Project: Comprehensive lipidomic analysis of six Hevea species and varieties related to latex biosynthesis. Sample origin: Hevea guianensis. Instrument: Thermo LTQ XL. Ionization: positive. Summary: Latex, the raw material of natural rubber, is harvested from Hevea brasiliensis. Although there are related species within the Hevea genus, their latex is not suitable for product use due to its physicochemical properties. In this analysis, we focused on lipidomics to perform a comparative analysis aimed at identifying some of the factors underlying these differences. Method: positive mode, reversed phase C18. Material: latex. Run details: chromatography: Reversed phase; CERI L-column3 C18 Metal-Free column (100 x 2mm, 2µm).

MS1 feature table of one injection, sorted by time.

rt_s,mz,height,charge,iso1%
2063,1146.6,2.6e3,-,-
2069,416.0,2.1e3,-,-
2070,221.1,4.0e3,-,-
2072,1163.7,1.9e3,-,-
2073,223.1,1.7e3,-,-
2076,341.1,2.9e3,-,-
2080,221.1,3.8e3,-,-
2081,225.0,1.6e3,-,-
2084,341.1,3.4e3,-,-
2084,219.2,2.3e3,-,-
2088,415.2,1.9e3,-,-
2090,341.0,1.9e3,-,-
2092,503.1,2.7e3,-,-
2092,299.1,4.4e3,-,-
2094,503.1,2.1e3,-,-
